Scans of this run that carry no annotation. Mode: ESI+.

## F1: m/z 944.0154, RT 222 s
125.0643 (81) 211.0926 (71) 211.1494 (77)
253.1591 (68) 301.1946 (77) 317.2034 (82)
339.9799 (73) 365.1857 (71) 388.1994 (84)
423.7519 (81) 425.7435 (66) 426.2771 (97)
442.5178 (92) 450.2477 (76) 461.7843 (100)
521.2477 (71) 584.3547 (71) 597.4097 (77)
602.3724 (86) 622.9395 (69) 651.8129 (73)
659.2508 (77) 664.7095 (66) 708.8828 (81)
736.4476 (87) 754.5371 (81) 789.4850 (68)
890.4692 (76)

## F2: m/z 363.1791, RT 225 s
103.1401 (93) 105.0328 (53) 106.0317 (50)
109.1065 (55) 135.0467 (85) 199.1022 (52)
204.0879 (75) 232.0720 (73) 241.1897 (57)
243.1019 (58) 243.1546 (60) 249.1003 (75)
254.0106 (55) 258.1087 (100) 269.1138 (65)
273.1014 (75) 281.0048 (85) 289.1426 (68)
299.0310 (78) 305.1376 (78) 322.1590 (80)
326.0753 (73) 335.1936 (82) 336.0934 (48)
347.2184 (58) 360.2426 (60) 361.1535 (75)
361.2347 (55)

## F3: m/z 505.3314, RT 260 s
100.9928 (7) 139.0835 (7) 157.9610 (14)
171.0285 (10) 182.9063 (7) 208.9546 (7)
224.8118 (9) 225.0026 (8) 232.9093 (8)
238.0322 (7) 239.1256 (7) 247.1713 (7)
258.1188 (6) 273.9899 (10) 302.2137 (7)
305.1451 (10) 328.8393 (7) 331.8389 (7)
332.8756 (8) 335.1760 (7) 356.9456 (12)
379.1599 (8) 382.0460 (7) 392.8403 (7)
397.9249 (8) 496.9775 (8) 500.1743 (9)
505.3318 (100)

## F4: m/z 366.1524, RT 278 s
112.9596 (80) 165.0512 (68) 184.0967 (46)
187.9723 (73) 221.0531 (71) 225.1158 (100)
237.9891 (88) 243.0999 (95) 251.7563 (59)
255.0959 (59) 266.0923 (79) 268.0908 (46)
279.9828 (54) 283.9293 (86) 297.1364 (46)
305.1345 (64) 305.1727 (96) 307.2012 (80)
309.0546 (59) 327.1933 (55) 352.2835 (39)
364.2781 (36)

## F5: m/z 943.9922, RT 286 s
166.0977 (6) 226.9514 (6) 232.0572 (6)
287.1751 (6) 365.1402 (6) 369.1942 (6)
392.8638 (6) 443.0201 (5) 457.6660 (5)
503.3542 (6) 521.6339 (6) 530.6646 (6)
532.0397 (5) 562.8589 (8) 567.1647 (8)
602.0359 (6) 617.2899 (6) 642.7728 (7)
654.8931 (6) 728.3383 (7) 744.1844 (5)
758.0316 (7) 762.6866 (5) 779.9048 (6)
795.0654 (5) 820.8091 (5) 847.8140 (6)
943.9932 (100)

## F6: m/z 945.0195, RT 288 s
191.0738 (95) 198.0490 (84) 261.1111 (77)
270.9833 (96) 274.1643 (81) 291.9868 (93)
292.0921 (65) 365.1517 (79) 408.9236 (74)
425.0958 (86) 485.1204 (61) 524.8543 (72)
536.8527 (63) 567.1696 (65) 604.3411 (63)
604.8544 (91) 626.9364 (84) 629.9421 (65)
733.2131 (65) 738.7917 (68) 761.8524 (74)
771.0455 (61) 799.8497 (67) 840.2755 (100)
878.8542 (93) 903.0336 (82) 906.4727 (65)
921.9720 (100)

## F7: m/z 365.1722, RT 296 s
123.0402 (49) 136.9926 (65) 149.0199 (51)
189.1331 (55) 191.0326 (41) 195.0634 (54)
205.0353 (37) 212.1225 (65) 233.0974 (45)
237.1110 (58) 243.0744 (67) 243.1018 (54)
244.1048 (46) 244.3067 (100) 249.1353 (37)
256.0815 (60) 277.1686 (38) 279.2050 (40)
282.9787 (40) 283.0992 (41) 299.8608 (74)
316.6868 (41) 319.2006 (47) 323.2276 (44)
328.1185 (56) 347.1745 (46) 363.2089 (38)
363.2403 (59)

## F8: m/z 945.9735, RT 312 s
99.0480 (9) 128.9523 (10) 168.1001 (13)
226.9503 (12) 266.9626 (11) 271.1438 (10)
290.0975 (11) 294.9471 (10) 327.0498 (10)
373.0058 (11) 451.9037 (12) 574.8578 (11)
603.0077 (11) 631.4756 (10) 642.3852 (11)
643.7113 (22) 659.3536 (10) 739.6031 (9)
783.5192 (10) 792.8698 (10) 830.9700 (9)
837.5690 (12) 844.1191 (10) 857.7092 (10)
892.5719 (11) 932.9818 (10) 940.8941 (10)
943.9904 (100)

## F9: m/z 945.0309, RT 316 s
93.0638 (70) 209.1299 (70) 279.1617 (86)
283.1559 (77) 298.1862 (75) 315.1952 (64)
332.9226 (70) 333.1912 (89) 367.2673 (79)
379.2023 (64) 403.2057 (68) 436.2161 (88)
487.2599 (80) 534.2251 (80) 557.7521 (95)
593.3925 (91) 595.3365 (98) 606.2537 (68)
609.0721 (100) 640.9089 (73) 642.7476 (77)
652.7424 (88) 670.8450 (93) 735.4822 (68)
792.9867 (79) 793.8884 (82) 931.0203 (71)
932.1430 (73)

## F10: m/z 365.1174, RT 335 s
75.8971 (82) 109.0610 (98) 121.0612 (85)
131.9729 (83) 158.9697 (56) 163.1460 (83)
175.0355 (83) 193.0745 (78) 195.1022 (59)
213.0618 (82) 226.9545 (74) 231.1706 (72)
243.0963 (70) 246.7713 (70) 300.1397 (100)
301.9544 (94) 304.1629 (87) 306.1776 (82)
310.1043 (82) 315.9300 (63) 322.7058 (74)
327.1921 (98) 329.2684 (57) 331.2776 (87)
333.2457 (96) 359.7196 (69) 361.9216 (69)
363.2544 (61)

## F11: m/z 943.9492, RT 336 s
209.1614 (97) 269.2021 (64) 290.9817 (64)
307.1976 (64) 329.2609 (67) 385.2314 (69)
401.9208 (64) 418.2480 (95) 428.6984 (71)
454.2563 (69) 462.9258 (62) 471.5261 (62)
496.2902 (74) 497.2785 (79) 539.7817 (71)
554.1043 (66) 729.5458 (71) 737.0842 (72)
762.9278 (74) 768.8379 (67) 779.4324 (84)
780.5653 (66) 811.9457 (74) 835.4285 (79)
847.6804 (64) 886.8768 (78) 896.7935 (74)
904.6110 (100)

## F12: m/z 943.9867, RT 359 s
127.0557 (8) 161.1002 (9) 169.0940 (10)
179.0808 (12) 226.9495 (25) 288.9217 (9)
414.8559 (9) 426.1826 (9) 456.2207 (8)
468.9692 (14) 557.0149 (8) 559.9236 (10)
577.8837 (12) 627.4240 (9) 646.2051 (11)
657.3427 (11) 688.8138 (9) 705.0339 (19)
720.4229 (9) 723.0458 (11) 727.0615 (9)
754.1930 (10) 772.9622 (9) 864.8625 (8)
894.7286 (10) 905.0479 (9) 918.7803 (9)
943.9880 (100)

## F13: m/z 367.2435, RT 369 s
182.0841 (5) 184.8907 (8) 191.0296 (4)
200.2347 (5) 201.0853 (9) 207.0817 (4)
217.0477 (7) 221.8134 (5) 223.1005 (7)
239.1622 (8) 243.0952 (12) 249.9988 (4)
253.0673 (6) 254.8957 (9) 283.0988 (5)
286.1347 (9) 288.9366 (9) 289.1496 (6)
293.2280 (9) 298.9521 (8) 303.9061 (7)
315.2691 (9) 324.3293 (6) 328.1974 (6)
332.2298 (9) 341.1357 (7) 365.1359 (100)
365.1918 (5)

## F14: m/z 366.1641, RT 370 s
66.9918 (71) 123.0797 (59) 125.1065 (40)
128.9995 (64) 145.9814 (56) 147.9460 (30)
159.1125 (58) 168.9439 (44) 185.1827 (59)
186.0632 (64) 218.0477 (47) 229.0288 (37)
279.1547 (44) 281.9390 (26) 294.8782 (60)
307.1661 (42) 309.1662 (100) 311.1833 (64)
316.9306 (70) 320.1316 (62) 324.3398 (34)
360.7758 (32) 363.2804 (53) 364.2589 (51)

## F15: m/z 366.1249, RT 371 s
47.9152 (56) 135.1208 (100) 163.0646 (63)
171.0205 (52) 174.9801 (73) 175.0248 (53)
177.0192 (50) 193.0771 (71) 195.0882 (47)
197.2158 (65) 211.0608 (35) 226.9153 (65)
231.9480 (58) 243.1083 (76) 254.2834 (61)
265.0132 (44) 278.9389 (68) 311.2536 (77)
311.7800 (61) 326.0324 (47) 337.1662 (53)
339.1883 (55) 350.1965 (68) 351.2131 (58)
351.9476 (56) 352.6604 (48) 364.1755 (58)
364.2932 (66)

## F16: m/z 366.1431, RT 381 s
119.0934 (19) 135.0793 (17) 149.0025 (17)
178.1535 (15) 179.0490 (11) 183.0865 (9)
191.1013 (14) 197.0038 (10) 209.0696 (12)
230.0232 (16) 236.2776 (14) 243.0961 (11)
252.9157 (12) 254.1124 (18) 254.7277 (11)
255.9097 (14) 297.2291 (9) 301.1292 (13)
303.1927 (11) 309.1946 (12) 310.2234 (12)
327.1252 (14) 348.1682 (14) 356.7051 (19)
363.2733 (18) 364.2518 (13) 364.3466 (14)
366.1405 (100)

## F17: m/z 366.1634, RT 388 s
158.9497 (60) 164.9261 (70) 169.8914 (68)
196.1201 (91) 207.1019 (57) 222.9047 (57)
223.8855 (57) 243.0961 (70) 243.1333 (77)
244.1016 (70) 265.1785 (77) 301.0913 (70)
301.1465 (55) 309.1946 (85) 320.9757 (87)
321.1931 (62) 328.2013 (59) 331.1727 (62)
338.1933 (42) 339.1008 (89) 339.1374 (49)
364.1493 (60) 364.1891 (68) 364.4491 (100)

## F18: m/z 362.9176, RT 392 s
53.0579 (96) 135.0862 (100) 153.9557 (67)
158.9533 (96) 180.0642 (46) 189.0945 (70)
208.9431 (77) 220.1966 (72) 226.9463 (65)
227.2091 (98) 243.0930 (89) 259.9557 (67)
266.7220 (65) 269.3295 (63) 293.0751 (74)
318.1960 (65) 329.3803 (42) 334.7247 (53)
351.3662 (44) 360.2364 (79) 361.2448 (65)

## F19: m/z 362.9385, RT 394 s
86.9747 (44) 156.9529 (56) 158.9572 (22)
187.1037 (42) 213.0647 (30) 228.8816 (33)
229.0742 (42) 243.0970 (100) 272.8193 (18)
282.2065 (39) 300.1806 (42) 306.1810 (45)
325.2146 (25) 348.9625 (33) 360.2363 (31)
361.2787 (37)

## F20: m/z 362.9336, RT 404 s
53.0014 (71) 120.0850 (59) 158.9668 (66)
166.9394 (54) 175.9100 (68) 182.7987 (75)
195.0995 (46) 226.9604 (59) 227.9651 (66)
232.8637 (61) 233.0822 (92) 235.1419 (41)
239.0517 (54) 243.0930 (70) 244.0954 (34)
303.2654 (100) 305.1416 (44) 312.6622 (83)
325.2146 (70) 331.1618 (73) 332.1105 (78)
334.8994 (51) 361.2301 (92)

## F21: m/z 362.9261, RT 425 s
54.9706 (40) 67.9637 (57) 90.9808 (64)
124.1255 (25) 126.0603 (47) 135.0838 (54)
158.9663 (48) 167.8732 (52) 172.0023 (48)
176.8791 (30) 187.8414 (33) 217.9011 (44)
226.9573 (41) 243.1053 (58) 247.0867 (32)
250.0838 (41) 263.1198 (43) 279.1616 (38)
292.9558 (32) 324.3759 (57) 329.2394 (37)
360.2438 (64) 361.1123 (38) 361.1980 (49)
361.2297 (100) 361.3013 (41)

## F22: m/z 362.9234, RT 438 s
49.9332 (32) 65.9914 (46) 104.0935 (26)
152.0444 (40) 158.9687 (100) 158.9921 (27)
164.0818 (38) 175.0353 (41) 181.0927 (23)
195.8359 (26) 225.1664 (45) 226.9548 (41)
243.0865 (30) 243.1082 (35) 249.1412 (35)
275.2219 (23) 284.8881 (35) 289.1461 (30)
295.0695 (28) 328.2081 (26) 332.1283 (24)
335.1865 (30) 335.6745 (17) 344.2460 (30)
346.2263 (32) 360.2422 (45) 361.2218 (31)
361.3237 (26)

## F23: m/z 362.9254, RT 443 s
65.9559 (71) 97.0925 (82) 99.8708 (67)
149.0244 (89) 156.8084 (71) 158.9696 (80)
163.0773 (75) 168.8406 (91) 174.2260 (82)
181.0927 (58) 184.8934 (87) 188.9767 (100)
226.9483 (62) 236.1521 (53) 243.1052 (66)
244.1014 (66) 251.8383 (82) 252.1097 (49)
253.2318 (62) 290.9647 (60) 297.2082 (93)
313.7845 (84) 321.1714 (78) 328.2010 (73)
345.1394 (60) 348.0194 (93) 361.1689 (49)
361.1978 (96)

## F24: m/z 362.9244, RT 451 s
76.9819 (40) 149.0282 (39) 158.9647 (100)
184.8855 (34) 226.9552 (57) 230.9318 (28)
235.0962 (34) 243.1085 (43) 284.9925 (18)
301.2051 (44) 303.2100 (34) 307.1579 (31)
324.3904 (31) 343.2141 (37) 350.0852 (34)
361.1956 (27) 361.2221 (35) 361.2647 (30)

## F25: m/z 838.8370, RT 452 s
93.0887 (16) 128.9522 (12) 147.0044 (11)
158.9632 (47) 165.9747 (12) 223.0917 (15)
226.9520 (100) 241.0912 (13) 256.2313 (11)
265.9626 (16) 292.0003 (11) 294.9434 (16)
296.8657 (14) 315.1564 (11) 359.8741 (12)
362.9274 (17) 363.9102 (11) 379.9035 (11)
403.2736 (12) 418.8260 (11) 430.9096 (28)
466.1660 (11) 557.6911 (11) 563.7509 (11)
631.0355 (11) 729.2831 (15) 735.8436 (12)
788.9882 (11)

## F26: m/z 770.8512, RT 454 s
158.9652 (16) 184.0752 (12) 195.0064 (25)
216.9365 (13) 226.9495 (100) 256.9603 (18)
264.9324 (19) 265.9560 (26) 295.9448 (12)
304.9783 (13) 362.9233 (38) 388.8462 (14)
430.9116 (40) 469.3829 (15) 488.0107 (14)
496.8577 (14) 498.9078 (44) 500.8903 (12)
508.9282 (13) 519.3249 (17) 521.8246 (20)
554.0251 (14) 571.1162 (13) 636.8630 (14)
646.9790 (16) 727.4263 (14) 749.4771 (17)
769.2574 (13)

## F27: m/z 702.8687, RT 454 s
87.8783 (12) 158.9603 (28) 158.9973 (12)
184.0729 (13) 226.9534 (100) 236.1308 (12)
249.8135 (12) 265.9599 (12) 281.2653 (13)
285.8188 (11) 337.1153 (12) 361.1577 (14)
362.9304 (33) 363.0193 (12) 365.1356 (17)
417.2648 (14) 429.3123 (13) 430.9136 (14)
465.2145 (12) 526.0118 (14) 563.8359 (12)
565.0216 (15) 585.8940 (15) 638.4547 (12)
639.1633 (16) 670.9531 (18) 671.4373 (12)
700.5640 (12)

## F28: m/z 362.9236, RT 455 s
52.9913 (41) 71.0068 (34) 90.9827 (30)
110.1246 (23) 128.9590 (30) 158.9656 (36)
168.9983 (39) 182.8390 (19) 184.8854 (37)
201.1108 (23) 207.8436 (26) 226.9573 (100)
227.9470 (34) 239.2946 (19) 243.1029 (25)
254.1123 (27) 255.1213 (35) 265.1978 (30)
280.1425 (34) 294.9399 (27) 296.9890 (32)
342.1796 (21) 345.1876 (19) 346.0859 (24)
352.9258 (19) 360.0922 (23) 360.3532 (32)
361.2597 (30)

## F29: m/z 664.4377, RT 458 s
158.9722 (8) 226.9478 (18) 230.9922 (8)
254.9435 (10) 264.9324 (8) 265.9691 (9)
276.9368 (8) 299.1105 (12) 311.3010 (16)
323.9106 (8) 324.8954 (9) 346.7953 (9)
350.2153 (9) 353.8229 (10) 365.1418 (14)
379.9034 (9) 385.2394 (8) 387.2715 (9)
388.8266 (8) 430.9235 (8) 464.9647 (10)
524.8286 (8) 568.9229 (8) 645.5585 (9)
650.6763 (8) 661.4838 (9) 662.4866 (11)
664.4335 (100)

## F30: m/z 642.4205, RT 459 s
158.9695 (18) 173.1463 (14) 173.1673 (10)
180.1600 (10) 226.9575 (11) 231.1885 (11)
265.9572 (12) 277.0988 (11) 284.1570 (11)
284.2676 (11) 284.8613 (10) 300.9943 (10)
301.2145 (11) 302.2133 (13) 362.9091 (10)
365.1270 (17) 366.1322 (10) 400.9526 (11)
417.0370 (13) 469.9297 (10) 493.1013 (11)
503.3538 (11) 628.1461 (13) 639.4147 (12)
639.5549 (11) 639.9321 (11) 640.6113 (16)
642.4188 (100)

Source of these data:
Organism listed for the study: Homo sapiens
MS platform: maXis
Preparation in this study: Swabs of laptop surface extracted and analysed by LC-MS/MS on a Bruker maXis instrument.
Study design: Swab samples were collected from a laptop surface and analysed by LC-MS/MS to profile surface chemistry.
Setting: laptop surface
Reinjection: yes
Material: laptop surface swab
Title: laptop v3
Tags: Laptop
